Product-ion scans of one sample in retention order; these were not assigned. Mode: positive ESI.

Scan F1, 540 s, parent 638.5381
173.153(315)
233.175(148)
626.975(144)
627.476(205)
627.975(168)
629.456(229)
635.490(1000)
635.991(1000)
636.492(836)
636.995(195)

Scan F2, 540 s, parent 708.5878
327.075(118)
365.135(1000)
366.139(272)
383.141(333)
384.141(152)
439.204(397)
440.206(142)
495.265(303)
663.451(399)
664.453(175)

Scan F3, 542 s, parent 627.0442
115.111(531)
173.154(1000)
175.131(355)
231.195(627)
233.173(388)
269.718(357)
289.236(401)
298.741(362)
327.763(338)
624.797(292)

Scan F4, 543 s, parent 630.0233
115.111(227)
117.091(216)
173.154(638)
231.194(317)
233.174(264)
269.720(270)
298.738(213)
626.976(742)
627.478(1000)
627.979(408)

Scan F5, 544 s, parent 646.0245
115.111(579)
117.090(466)
173.156(466)
337.109(669)
637.445(376)
640.985(669)
642.446(895)
643.498(384)
644.147(481)
644.475(1000)

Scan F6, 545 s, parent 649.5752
173.153(82)
231.194(74)
337.105(1000)
338.107(266)
640.993(128)
641.494(74)
645.951(295)
646.454(324)
646.953(343)
647.456(188)

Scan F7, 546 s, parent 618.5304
115.112(421)
117.090(327)
173.153(1000)
174.156(199)
175.132(339)
231.193(640)
233.174(296)
289.235(191)
291.216(281)
349.258(153)

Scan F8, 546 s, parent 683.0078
337.104(680)
338.106(253)
339.110(173)
365.136(914)
366.140(586)
640.446(1000)
640.951(654)
641.448(196)
655.426(154)
659.433(135)

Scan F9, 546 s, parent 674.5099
283.264(132)
337.103(327)
365.136(508)
640.444(1000)
640.948(866)
641.446(570)
641.945(172)
654.928(81)
655.445(85)
672.002(101)

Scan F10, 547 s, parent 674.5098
247.048(108)
283.262(92)
337.104(236)
365.135(442)
640.444(1000)
640.946(843)
641.444(379)
641.949(176)
654.933(114)
672.535(106)

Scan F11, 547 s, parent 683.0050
337.102(468)
338.109(260)
365.136(615)
366.136(465)
640.450(1000)
640.948(753)
641.449(586)
641.943(253)
648.939(170)
680.493(115)

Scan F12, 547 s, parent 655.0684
269.718(78)
337.105(203)
338.108(108)
626.971(94)
627.481(127)
629.455(141)
651.986(1000)
652.484(985)
652.991(670)
653.490(137)

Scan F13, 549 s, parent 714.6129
115.073(184)
157.120(278)
283.268(194)
637.968(378)
640.445(1000)
640.940(836)
641.436(273)
654.947(174)
711.418(204)
712.404(209)

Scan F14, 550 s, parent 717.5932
157.123(210)
283.260(137)
291.218(133)
319.741(150)
638.466(170)
640.444(427)
640.941(517)
714.539(1000)
715.040(624)
715.539(270)

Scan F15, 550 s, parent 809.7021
115.112(490)
117.092(615)
173.155(552)
175.134(510)
231.197(490)
283.263(552)
487.333(385)
640.449(688)
640.939(1000)
805.886(365)

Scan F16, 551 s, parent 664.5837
233.175(494)
269.722(582)
366.139(430)
627.473(469)
656.498(1000)
657.004(494)
661.620(506)
661.835(557)
662.182(595)
662.484(456)

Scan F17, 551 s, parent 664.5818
173.154(637)
289.238(279)
353.086(279)
365.139(273)
626.985(318)
627.490(422)
656.005(558)
656.500(1000)
658.009(273)
662.499(318)

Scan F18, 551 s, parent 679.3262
283.265(61)
337.105(504)
338.106(144)
365.136(1000)
366.139(209)
367.142(60)
640.442(61)
640.951(72)
676.606(61)

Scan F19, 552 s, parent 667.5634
115.111(105)
117.089(113)
173.151(128)
233.180(100)
365.136(111)
656.498(102)
664.512(1000)
665.012(700)
665.511(570)
666.015(109)

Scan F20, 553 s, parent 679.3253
283.262(92)
337.106(518)
338.107(119)
365.136(1000)
366.138(224)
367.139(44)

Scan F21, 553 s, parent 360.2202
105.033(262)
163.075(1000)
164.078(147)

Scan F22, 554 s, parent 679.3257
283.265(111)
284.268(51)
337.106(438)
338.107(160)
365.136(1000)
366.141(258)
367.140(72)
677.448(51)

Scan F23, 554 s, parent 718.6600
157.121(157)
254.286(128)
266.283(221)
283.265(121)
284.295(117)
538.524(196)
556.529(1000)
557.531(292)
558.539(139)
717.009(132)

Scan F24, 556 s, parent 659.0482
115.110(376)
117.091(328)
173.154(998)
231.195(560)
233.174(372)
269.719(396)
298.739(308)
655.997(1000)
656.497(919)
657.000(647)

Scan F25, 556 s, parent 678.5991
337.104(376)
338.110(56)
365.136(1000)
366.139(212)
367.140(41)
674.980(46)
675.476(70)
675.978(111)
676.476(49)

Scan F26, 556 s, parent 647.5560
115.113(94)
173.152(396)
175.134(91)
231.195(172)
233.172(90)
337.105(1000)
338.107(76)
407.303(70)
523.405(91)
644.477(76)

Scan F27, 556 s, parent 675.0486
115.110(70)
173.153(130)
283.263(183)
337.104(543)
365.136(1000)
366.140(101)
666.958(63)
670.967(156)
671.470(128)
671.980(122)

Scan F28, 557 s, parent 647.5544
115.112(153)
117.091(100)
173.154(493)
175.133(91)
231.196(305)
233.172(132)
289.236(107)
291.220(97)
337.105(1000)
338.108(139)

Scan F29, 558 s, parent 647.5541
115.111(321)
117.091(275)
173.154(893)
175.132(231)
231.194(453)
233.172(203)
289.239(203)
291.215(249)
337.104(1000)
349.260(235)

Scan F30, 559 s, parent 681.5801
173.153(112)
337.105(358)
365.135(748)
366.141(160)
677.952(202)
678.456(233)
678.525(1000)
679.028(967)
679.530(476)
680.033(187)

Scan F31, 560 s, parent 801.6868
115.113(479)
117.089(420)
173.153(1000)
233.171(420)
243.179(403)
269.719(412)
289.237(521)
669.466(597)
669.964(723)
670.467(445)

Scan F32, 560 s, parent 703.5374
115.113(67)
309.276(175)
365.135(1000)
366.140(140)
669.466(778)
669.969(633)
670.470(250)
670.966(131)
699.943(67)
700.529(104)

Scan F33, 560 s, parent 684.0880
115.111(87)
337.106(77)
365.135(84)
367.141(105)
655.999(152)
656.500(77)
681.004(1000)
681.506(850)
682.008(514)
682.506(208)

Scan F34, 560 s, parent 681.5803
337.104(288)
365.136(585)
366.138(144)
656.000(86)
677.956(147)
678.456(133)
678.526(778)
679.028(1000)
679.530(454)
680.033(172)

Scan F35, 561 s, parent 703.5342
309.281(80)
365.137(1000)
366.142(147)
669.467(941)
669.969(859)
670.467(476)
670.967(213)
683.952(67)
699.446(95)
701.198(74)

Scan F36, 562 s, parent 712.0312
365.136(343)
366.136(316)
367.141(144)
669.467(1000)
669.970(545)
670.468(299)
670.969(142)
671.468(92)
677.961(99)
686.935(129)

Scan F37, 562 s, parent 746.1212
99.080(206)
117.094(168)
666.979(281)
669.470(752)
669.969(744)
670.475(231)
670.974(177)
743.557(1000)
744.057(597)
744.567(386)

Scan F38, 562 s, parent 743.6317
157.122(504)
309.284(425)
665.013(401)
666.988(606)
669.469(1000)
669.967(803)
670.464(842)
740.926(543)
741.424(378)
741.931(496)

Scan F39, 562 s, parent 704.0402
309.281(110)
365.135(1000)
366.140(209)
522.519(149)
523.531(117)
669.466(644)
669.970(529)
670.467(258)
700.529(95)
702.502(92)

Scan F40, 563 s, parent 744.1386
157.120(396)
284.296(182)
337.104(246)
582.563(203)
666.981(219)
669.460(807)
669.966(1000)
670.462(284)
735.053(209)
740.924(209)

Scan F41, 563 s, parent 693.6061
115.112(686)
117.090(1000)
323.242(414)
381.108(643)
656.007(529)
656.489(914)
669.470(543)
669.971(514)
685.008(557)
690.520(800)

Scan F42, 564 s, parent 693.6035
115.111(591)
117.091(704)
174.158(620)
233.174(873)
255.235(1000)
269.717(648)
381.113(719)
685.016(732)
685.066(564)
685.520(535)

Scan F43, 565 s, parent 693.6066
115.111(786)
117.091(1000)
173.154(473)
174.158(269)
231.192(627)
233.173(408)
381.105(234)
685.015(592)
685.523(712)
687.495(294)

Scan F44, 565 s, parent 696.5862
115.112(134)
117.091(94)
173.155(127)
233.174(125)
685.520(61)
686.024(80)
693.530(1000)
694.034(884)
694.534(518)
695.037(222)

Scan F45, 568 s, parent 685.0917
115.112(439)
117.091(379)
173.154(1000)
175.131(464)
231.196(605)
233.174(439)
269.719(556)
299.242(277)
347.280(291)
356.784(262)

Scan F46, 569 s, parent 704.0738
283.272(43)
309.278(54)
365.136(1000)
366.140(117)
699.990(69)
701.531(45)
702.184(72)
702.520(63)

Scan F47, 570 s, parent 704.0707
173.155(64)
309.278(52)
365.135(1000)
366.137(151)
695.494(49)
699.997(81)
700.491(89)
700.995(42)
702.516(46)

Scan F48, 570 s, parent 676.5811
173.153(66)
175.130(43)
337.105(355)
338.107(68)
365.135(1000)
366.139(157)

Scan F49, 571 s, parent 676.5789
115.111(63)
117.091(68)
173.153(142)
175.132(64)
231.195(55)
337.103(445)
338.106(55)
365.136(1000)
366.139(164)

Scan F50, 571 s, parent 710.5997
115.112(106)
365.136(683)
366.138(341)
706.976(190)
707.473(119)
707.544(1000)
707.973(137)
708.047(826)
708.548(493)
709.050(147)

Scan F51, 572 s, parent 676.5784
115.111(85)
117.091(127)
173.153(308)
175.131(93)
231.196(128)
233.173(108)
291.219(74)
337.104(496)
365.135(1000)
366.137(174)

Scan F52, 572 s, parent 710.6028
115.112(93)
365.134(696)
366.139(240)
706.978(244)
707.479(225)
707.548(1000)
707.978(105)
708.047(840)
708.552(447)
709.052(213)

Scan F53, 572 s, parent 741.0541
309.272(158)
397.392(105)
673.372(98)
698.484(1000)
698.989(628)
699.485(438)
699.980(210)
700.488(165)
706.467(161)
707.481(151)

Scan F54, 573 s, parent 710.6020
173.154(83)
365.135(490)
366.137(174)
706.978(207)
707.475(157)
707.545(1000)
707.978(168)
708.051(894)
708.550(431)
709.046(254)

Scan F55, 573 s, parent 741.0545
338.119(120)
365.138(100)
698.487(1000)
698.988(631)
699.486(354)
700.001(320)
706.954(157)
715.456(117)
738.612(117)
741.063(100)

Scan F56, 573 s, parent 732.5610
309.281(187)
686.540(77)
698.486(1000)
698.984(661)
699.486(461)
699.991(277)
712.965(73)
730.062(71)
730.501(90)
732.550(86)

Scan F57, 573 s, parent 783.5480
698.485(1000)
698.989(801)
699.489(337)
699.988(235)
700.490(290)
706.980(145)
779.568(185)
780.241(127)
781.564(192)
781.618(355)

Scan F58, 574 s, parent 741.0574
116.080(94)
175.163(75)
252.269(61)
679.432(63)
698.485(1000)
698.988(947)
699.131(65)
699.486(416)
699.997(240)
739.227(111)

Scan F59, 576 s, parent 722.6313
283.264(1000)
298.742(453)
381.106(464)
382.109(577)
714.042(412)
714.511(433)
719.887(423)
720.211(423)
720.549(587)
720.633(423)

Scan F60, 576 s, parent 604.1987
173.157(490)
175.132(470)
214.153(480)
233.176(590)
327.750(590)
365.133(1000)
598.457(970)
600.105(940)
600.435(490)
602.432(480)

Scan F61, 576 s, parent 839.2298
115.110(521)
117.090(535)
145.120(394)
173.157(1000)
269.717(394)
698.485(676)
698.982(747)
699.478(380)
736.744(408)
836.970(451)

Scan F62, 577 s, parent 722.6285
173.154(581)
175.135(510)
283.261(1000)
284.257(408)
381.112(561)
714.549(520)
718.527(429)
719.899(510)
720.223(622)
720.539(684)

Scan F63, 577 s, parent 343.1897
105.032(358)
107.964(106)
163.076(1000)
164.077(81)
169.125(53)
175.948(67)
223.135(58)
255.939(58)
309.203(97)
327.189(75)

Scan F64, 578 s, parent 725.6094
119.084(89)
173.154(287)
175.135(176)
243.177(127)
381.115(102)
714.541(105)
722.550(1000)
723.054(994)
723.556(599)
724.055(232)

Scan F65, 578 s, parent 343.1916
105.032(394)
107.961(68)
123.010(65)
141.068(68)
149.056(75)
163.076(1000)
164.076(199)
216.927(91)
233.113(81)
298.319(78)

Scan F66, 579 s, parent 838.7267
115.113(468)
117.089(766)
157.124(598)
173.152(1000)
174.155(468)
175.131(481)
227.198(792)
231.195(662)
233.177(559)
835.716(610)

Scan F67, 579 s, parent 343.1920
105.033(232)
106.035(43)
163.075(1000)
164.078(205)
310.211(41)
341.262(109)

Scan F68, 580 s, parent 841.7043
115.113(180)
117.092(111)
173.153(294)
231.193(131)
233.173(66)
838.637(803)
838.822(71)
839.140(1000)
839.640(550)
840.138(273)

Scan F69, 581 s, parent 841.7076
115.113(53)
117.090(91)
173.153(183)
231.195(58)
830.607(52)
838.634(790)
839.138(1000)
839.265(64)
839.638(721)
840.142(307)

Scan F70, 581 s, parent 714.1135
115.111(301)
173.154(1000)
231.197(319)
233.172(385)
241.197(289)
298.741(337)
299.246(313)
309.276(656)
710.525(488)
711.039(343)

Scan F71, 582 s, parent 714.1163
115.110(351)
117.088(230)
173.153(1000)
174.157(280)
175.131(354)
231.197(485)
269.716(379)
298.741(354)
327.760(270)
356.784(224)

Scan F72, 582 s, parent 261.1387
107.966(1000)
123.940(463)
130.067(463)
147.108(512)
153.092(585)
191.142(488)
209.156(488)
213.750(512)
225.138(537)
259.120(512)

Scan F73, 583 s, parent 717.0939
115.110(205)
117.090(331)
173.153(669)
231.195(612)
289.236(225)
327.759(215)
714.037(1000)
714.539(985)
715.038(475)
715.544(271)

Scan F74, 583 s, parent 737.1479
115.112(137)
117.088(219)
231.195(170)
233.171(141)
337.096(137)
733.011(157)
733.521(471)
734.017(490)
734.521(310)
735.491(1000)

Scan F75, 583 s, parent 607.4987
173.153(208)
599.771(334)
600.104(311)
600.438(244)
601.751(190)
603.786(182)
604.127(185)
605.448(1000)
605.515(213)
605.780(815)

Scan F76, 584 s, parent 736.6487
117.093(296)
173.151(375)
233.173(244)
725.008(266)
728.547(300)
733.015(783)
733.520(1000)
734.022(809)
734.510(423)
735.027(255)

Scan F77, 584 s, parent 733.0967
115.110(369)
117.090(172)
173.153(502)
728.508(245)
729.010(1000)
729.516(734)
730.011(266)
730.063(176)
730.547(180)
731.541(275)

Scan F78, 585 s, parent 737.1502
115.110(175)
173.151(173)
175.132(100)
728.560(119)
733.011(182)
733.519(361)
734.017(476)
734.518(248)
735.020(95)
735.491(1000)

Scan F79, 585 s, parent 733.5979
115.111(965)
117.090(422)
173.153(1000)
233.180(457)
349.263(314)
728.057(565)
729.515(579)
730.019(336)
730.572(379)
731.540(314)

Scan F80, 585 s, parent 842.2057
115.112(103)
117.091(99)
173.152(204)
175.132(54)
231.193(62)
838.635(763)
839.140(1000)
839.636(568)
840.141(353)
840.643(173)

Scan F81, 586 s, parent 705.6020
115.111(82)
117.093(52)
173.154(146)
175.130(52)
231.195(109)
233.173(53)
289.237(45)
365.136(1000)
366.139(143)

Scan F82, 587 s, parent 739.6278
115.112(104)
173.153(100)
735.499(90)
735.998(172)
736.502(197)
736.566(1000)
737.069(997)
737.501(99)
737.570(538)
738.073(229)

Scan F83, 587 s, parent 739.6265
117.089(82)
173.155(68)
735.496(212)
735.994(252)
736.498(175)
736.566(1000)
737.071(824)
737.572(484)
737.641(70)
738.066(245)

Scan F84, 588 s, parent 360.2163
105.033(270)
163.075(1000)
164.078(159)

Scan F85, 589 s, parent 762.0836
184.072(107)
283.263(263)
355.264(115)
727.509(918)
728.012(1000)
728.508(337)
729.014(359)
758.554(115)
759.572(144)
760.566(185)

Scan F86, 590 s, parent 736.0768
115.112(227)
117.091(118)
173.154(107)
175.134(75)
231.193(103)
728.045(85)
733.018(1000)
733.518(957)
734.018(542)
734.519(215)

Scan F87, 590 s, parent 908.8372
123.940(105)
226.949(101)
283.260(1000)
284.274(198)
285.270(122)
296.875(122)
311.283(113)
385.204(101)
844.597(118)
907.117(113)

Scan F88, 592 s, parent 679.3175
226.954(41)
337.105(505)
338.105(145)
365.135(1000)
366.137(225)
367.141(53)

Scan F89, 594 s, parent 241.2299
123.118(1000)
158.966(774)
183.149(806)
184.889(774)
192.914(742)
200.940(774)
208.978(710)
215.031(774)
237.152(871)
239.119(774)

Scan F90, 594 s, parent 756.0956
309.196(261)
707.465(352)
724.502(1000)
724.997(957)
726.003(315)
733.021(267)
735.487(455)
735.982(539)
736.486(357)
736.997(267)

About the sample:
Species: Homo sapiens
Instrument: maXis
Study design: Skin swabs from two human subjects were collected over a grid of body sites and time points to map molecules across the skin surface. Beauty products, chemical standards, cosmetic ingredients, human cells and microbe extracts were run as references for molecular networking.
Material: skin swab
Data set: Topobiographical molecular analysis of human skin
